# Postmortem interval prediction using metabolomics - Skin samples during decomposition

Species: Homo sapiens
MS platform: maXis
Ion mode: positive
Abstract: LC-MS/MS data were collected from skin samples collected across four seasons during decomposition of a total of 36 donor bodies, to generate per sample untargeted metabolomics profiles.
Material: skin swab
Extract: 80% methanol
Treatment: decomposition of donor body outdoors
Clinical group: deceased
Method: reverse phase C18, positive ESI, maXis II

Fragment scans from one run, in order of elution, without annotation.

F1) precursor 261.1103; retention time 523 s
m/z  abundance
260.1588  48
261.0598  79
261.1105  999
261.1780  31

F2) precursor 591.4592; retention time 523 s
m/z  abundance
99.0746  97
159.0508  108
184.0928  126
193.0841  104
277.2211  125
279.2336  312
293.2118  268
293.2489  154
294.2537  134
295.2151  114
297.2367  209
309.2130  104
309.2520  147
310.2441  170
310.3033  131
322.2772  108
334.2031  130
337.2744  203
589.4169  227
589.4548  361
589.4980  129
591.4601  999

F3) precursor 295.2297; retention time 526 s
m/z  abundance
99.0417  227
107.0857  174
113.0968  161
119.0852  114
124.0873  153
125.0812  126
127.1571  129
167.1379  144
179.1239  96
185.1548  155
189.1023  203
208.1682  161
236.1351  132
239.1781  138
250.2243  221
259.2029  221
275.2012  144
277.2353  245
279.2256  197
280.2640  81
293.2141  155
295.2326  999

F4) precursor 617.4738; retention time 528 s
m/z  abundance
109.1066  25
195.0922  84
196.1019  37
207.1326  28
215.1543  25
260.1852  28
277.2028  41
279.2362  25
295.2262  27
303.1900  26
306.2135  27
319.2379  57
321.2734  38
335.2180  198
336.2287  48
337.2730  55
599.4671  27
615.3952  45
615.4432  103
615.4719  73
615.5125  55
617.4681  999

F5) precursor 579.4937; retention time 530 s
m/z  abundance
95.0855  194
147.1107  168
151.1157  159
155.1120  190
171.1019  157
173.1078  166
175.1439  197
185.1604  132
189.0920  127
189.1136  183
265.2574  221
277.1808  236
277.2129  587
295.2296  999
296.1752  152
296.2296  235
560.5015  132
576.2729  127
576.4304  225
577.4390  193
577.4883  236
579.4971  210

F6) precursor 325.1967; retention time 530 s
m/z  abundance
125.1374  75
265.2562  108
267.0939  87
323.2292  112
323.2968  87
325.1985  999

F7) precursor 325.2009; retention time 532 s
m/z  abundance
97.0982  230
139.1111  204
153.1311  243
177.0807  217
220.1276  308
257.7573  78
323.2064  195
325.2006  999

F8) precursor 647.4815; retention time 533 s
m/z  abundance
113.0948  71
153.1296  61
175.0818  64
189.1122  73
213.1609  75
279.2272  130
298.2428  63
335.2236  175
335.2677  74
337.1040  141
337.2545  121
339.2292  70
339.2982  172
351.2686  114
391.2435  104
507.3273  98
615.4959  71
629.4706  71
630.5117  104
645.4285  65
645.5114  123
647.4875  999

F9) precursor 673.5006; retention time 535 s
m/z  abundance
119.0809  30
153.0822  36
228.1596  28
243.1687  28
297.1741  29
301.2719  32
319.2153  35
326.0498  28
335.2245  65
339.2951  44
359.2456  32
377.2164  31
390.2392  32
391.2446  48
416.2986  28
417.2198  37
449.2050  31
535.3619  30
618.5118  29
670.5147  35
671.4555  73
673.4958  999

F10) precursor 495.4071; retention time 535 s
m/z  abundance
93.0687  183
95.0876  152
207.1824  152
213.1161  212
213.1459  928
213.1939  158
214.1386  178
224.1710  265
240.1702  158
265.2686  141
297.2593  150
297.2880  144
309.2595  147
321.2769  166
323.2988  999
424.1688  150
441.3173  164
475.3878  161
476.4420  166
480.4508  138
493.3284  395
493.3851  914

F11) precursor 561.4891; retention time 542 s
m/z  abundance
101.0974  48
197.1643  59
234.1583  62
261.2639  49
277.1935  62
277.2198  110
279.2289  61
280.2364  108
306.2719  68
307.2710  98
321.2748  96
370.1975  52
419.3922  63
459.4297  61
464.3979  52
525.4662  62
543.4841  50
544.4703  88
558.4189  75
559.4296  88
559.5078  83
561.4908  999

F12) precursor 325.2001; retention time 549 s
m/z  abundance
151.1511  999
284.1904  929
305.2346  842
313.9837  315
323.1793  438

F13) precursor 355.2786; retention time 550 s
m/z  abundance
99.0739  292
170.0930  277
275.2799  722
321.1704  738
331.2711  353
335.3083  431
339.1540  999
347.7135  292
353.2518  615

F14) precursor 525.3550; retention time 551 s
m/z  abundance
125.1294  81
177.1620  101
213.1475  76
217.1936  59
235.1771  74
238.0819  81
238.1817  96
239.2376  88
242.2157  73
243.1726  103
248.2273  91
310.2259  137
323.2773  98
326.1918  71
396.3494  105
483.3477  71
506.4529  66
522.4111  69
523.3948  69
523.4694  78
523.5060  61
525.3549  999

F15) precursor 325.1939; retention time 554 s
m/z  abundance
136.9978  98
212.1801  117
323.2911  125
325.1963  999

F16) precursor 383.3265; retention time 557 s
m/z  abundance
135.1002  93
299.2775  164
338.3083  139
381.3259  129
383.3296  999

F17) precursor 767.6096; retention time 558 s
m/z  abundance
107.0837  176
118.0884  176
140.0474  225
195.1423  173
207.1829  211
234.2180  180
243.1465  200
278.2291  183
284.2137  211
296.2157  256
307.2567  180
313.2668  166
337.0177  162
354.2244  180
407.3592  166
410.3371  277
489.3112  159
599.4745  207
617.5095  169
751.3644  166
765.5178  180
765.5847  999

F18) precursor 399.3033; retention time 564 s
m/z  abundance
95.0822  91
110.0756  91
111.1163  100
115.8666  32
176.1200  226
196.2079  84
221.2336  117
227.1581  102
227.8622  32
245.1893  59
257.1973  99
261.2622  77
299.1487  43
357.3484  77
379.3104  74
397.2704  50
397.3488  999
399.3080  856

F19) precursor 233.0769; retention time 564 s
m/z  abundance
140.1389  80
233.0767  999

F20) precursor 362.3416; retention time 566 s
m/z  abundance
163.0547  47
163.0804  220
164.0542  41
164.0757  88
166.0896  46
171.0871  21
178.1255  42
243.1016  28
263.2447  22
280.8298  53
339.7988  16
340.8652  14
360.3409  69
362.3465  999

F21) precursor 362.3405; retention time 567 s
m/z  abundance
83.0839  203
105.0314  147
162.9978  299
163.0520  463
163.0745  293
222.1822  282
233.1634  277
271.1495  248
278.2530  401
280.2537  243
347.3127  90
360.3257  463
360.3668  209
362.3364  999

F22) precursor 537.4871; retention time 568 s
m/z  abundance
97.0966  417
126.0955  367
165.1323  316
175.1088  335
199.1523  316
227.1158  462
241.2125  614
245.2305  999
246.2170  285
250.2593  272
254.1217  443
254.2442  367
262.2630  354
269.2414  417
271.2599  323
281.2491  329
282.2573  348
283.2772  272
309.2138  360
310.2281  341
354.1684  360
535.3105  291

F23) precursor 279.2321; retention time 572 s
m/z  abundance
95.0914  165
149.0527  118
153.1171  204
177.1507  89
233.2109  254
243.2106  157
252.1461  47
252.2499  95
252.8175  59
261.1911  171
261.2127  154
273.7097  53
279.2361  999

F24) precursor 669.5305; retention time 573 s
m/z  abundance
98.1057  999
129.0951  823
161.0987  588
211.1901  505
221.1550  729
267.1520  588
291.2764  529
295.1888  517
313.2801  611
319.2051  470
325.1986  941
385.2886  564
390.2969  470
421.2876  541
423.3791  670
481.3840  753
576.5117  635
592.4910  564
647.2554  494
661.4540  541
667.4751  588
667.5504  823

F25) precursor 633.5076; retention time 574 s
m/z  abundance
157.1144  73
169.1203  216
181.1469  71
263.2414  76
277.2199  67
279.2356  77
299.2729  66
323.2868  228
324.2949  123
325.2922  73
335.2622  66
339.2607  152
339.2902  172
340.2979  75
351.2607  202
353.2661  164
563.3390  67
615.5322  84
617.5167  355
630.4730  78
631.4927  999
633.5028  650

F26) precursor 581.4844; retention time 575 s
m/z  abundance
93.0455  272
97.0598  268
127.1339  368
141.1243  264
163.1207  296
173.0738  308
183.1381  292
246.1936  280
251.2349  284
252.2518  395
261.2231  479
263.2409  368
266.2589  248
279.2312  500
281.2417  407
297.2377  999
298.2506  324
299.2061  443
299.2512  300
302.1629  260
578.4971  356
579.4876  248

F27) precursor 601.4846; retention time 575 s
m/z  abundance
97.0970  23
121.1014  16
160.1215  15
189.1649  17
227.1988  20
233.1615  15
245.2116  14
261.1211  17
273.1639  20
300.2473  23
319.2218  178
320.2331  25
325.2422  21
334.1576  16
365.1440  18
366.1374  17
397.3545  17
400.3486  13
401.2774  15
598.4563  14
599.4730  24
601.4793  999

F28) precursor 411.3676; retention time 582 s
m/z  abundance
111.1162  22
121.0631  57
135.1202  53
157.0300  22
161.0747  62
163.1446  59
175.1152  64
203.7949  22
215.1406  27
219.2146  67
225.0400  49
253.2019  58
257.2127  49
267.2010  41
293.2484  13
301.1497  36
313.2515  44
357.9656  28
368.3557  57
383.3518  22
391.7685  23
411.3623  999

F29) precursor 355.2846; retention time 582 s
m/z  abundance
95.0717  114
165.0863  46
181.1291  42
206.1366  93
222.0509  153
240.0772  86
292.7336  44
355.2838  999

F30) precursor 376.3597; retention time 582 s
m/z  abundance
195.1192  69
233.1567  88
240.9043  17
320.2717  73
343.1644  34
348.3402  98
374.3445  48
376.3595  999

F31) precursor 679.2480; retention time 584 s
m/z  abundance
165.1344  46
219.1716  39
239.1352  48
255.2175  35
267.1644  50
283.2662  35
337.1116  505
338.0993  55
351.3557  34
364.9656  35
365.1356  999
366.0692  55
366.1410  201
366.3120  34
367.1556  45
398.2943  40
406.2763  37
547.3966  41
604.5236  38
663.6099  46
676.3928  36
677.5319  155

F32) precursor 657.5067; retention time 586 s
m/z  abundance
115.0745  57
146.9854  68
175.1391  68
213.1510  53
241.1751  57
249.1932  64
283.2703  75
315.0779  64
319.2278  90
320.2188  123
323.2912  75
337.2686  67
357.2418  54
359.2835  72
375.2293  59
378.2358  48
389.2541  75
417.2992  48
571.3645  61
576.5325  52
655.4874  304
657.4984  999

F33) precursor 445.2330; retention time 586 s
m/z  abundance
179.0677  352
287.0986  252
302.0736  144
315.0903  252
316.6883  129
389.1195  403
389.1763  561
443.2444  345
443.3258  827
443.3517  999
443.4234  359

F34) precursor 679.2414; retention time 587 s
m/z  abundance
76.9776  36
152.0428  30
173.1331  32
243.1948  34
251.1438  27
315.0760  27
323.2828  29
336.2566  32
337.0089  45
337.0637  68
337.1035  487
338.0670  31
339.1189  47
342.2030  27
365.0044  27
365.1366  999
365.2643  26
366.1352  172
377.2106  31
383.1544  33
423.3785  34
677.0037  34

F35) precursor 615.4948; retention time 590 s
m/z  abundance
95.0881  107
111.1180  129
195.1065  108
269.2222  74
279.1780  127
302.2242  129
303.1696  70
314.2406  76
323.2913  74
336.9900  78
337.1091  120
338.1045  129
339.2817  126
411.3794  88
412.3484  91
446.3596  112
493.3765  88
569.9903  88
613.4006  65
613.4683  323
613.4966  342
615.4860  999

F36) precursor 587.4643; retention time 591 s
m/z  abundance
167.0705  37
261.2541  38
269.2553  44
286.2421  38
288.2393  55
295.2657  35
297.1732  31
297.2587  59
298.3604  37
309.2567  98
323.2978  29
337.1117  54
353.2327  66
409.2864  43
411.3660  32
487.8589  32
515.2966  41
543.3892  33
554.4199  36
583.4708  45
585.4490  81
587.4587  999

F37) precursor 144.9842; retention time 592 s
m/z  abundance
121.9457  403
121.9701  999

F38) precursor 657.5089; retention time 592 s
m/z  abundance
107.0806  146
137.0628  99
168.0840  108
175.1370  112
205.1947  106
207.1784  99
230.1340  103
283.2721  108
323.3004  103
338.1049  106
339.2893  106
341.3036  112
345.2773  99
347.1611  112
356.2468  140
367.2918  127
377.2760  112
487.3794  112
654.5311  142
655.4415  216
655.4998  108
657.5036  999

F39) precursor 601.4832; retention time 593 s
m/z  abundance
125.1348  121
145.0994  117
185.0690  112
238.2038  103
247.2165  131
253.2206  115
261.0974  142
261.1554  137
317.2114  545
318.2287  174
320.2288  115
320.2618  126
322.2372  218
337.0753  135
347.2515  140
365.0311  108
365.1166  426
560.4824  110
599.3734  135
599.4494  117
599.4702  131
601.4775  999

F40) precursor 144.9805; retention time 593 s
m/z  abundance
121.9670  830
144.9845  999

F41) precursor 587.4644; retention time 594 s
m/z  abundance
133.0329  477
187.1560  577
227.2025  455
236.2488  721
239.0596  533
269.2495  677
283.2617  755
292.1887  666
297.2485  677
297.2891  522
299.2322  522
299.2533  666
300.3156  688
337.0900  766
338.0842  555
365.1252  666
366.0327  688
531.4490  699
536.3486  577
580.0969  555
585.4011  921
585.4300  999

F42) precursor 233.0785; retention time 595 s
m/z  abundance
170.9631  19
190.9012  43
233.0790  999

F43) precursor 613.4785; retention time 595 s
m/z  abundance
143.0054  61
197.1222  56
209.0781  44
211.1794  91
214.1487  46
252.8689  42
254.0397  59
279.2322  42
283.2512  94
295.2213  42
297.1439  47
318.1793  53
323.2411  49
337.0937  81
338.0887  49
359.2132  67
411.3207  47
412.9099  46
447.2823  50
490.8567  63
546.6402  41
613.4827  999

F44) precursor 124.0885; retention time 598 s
m/z  abundance
84.9539  82
90.9352  49
90.9499  92
99.9185  59
107.0646  80
107.9508  75
108.9357  64
113.9638  201
114.9640  104
115.9640  434
116.9668  68
121.0018  106
124.0860  999

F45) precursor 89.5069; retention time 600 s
m/z  abundance
77.9436  36
77.9979  82
85.9966  73
87.0045  999

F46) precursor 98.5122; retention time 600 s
m/z  abundance
77.9957  448
81.9405  260
87.0021  999
90.9436  739
94.8554  480
96.0112  110
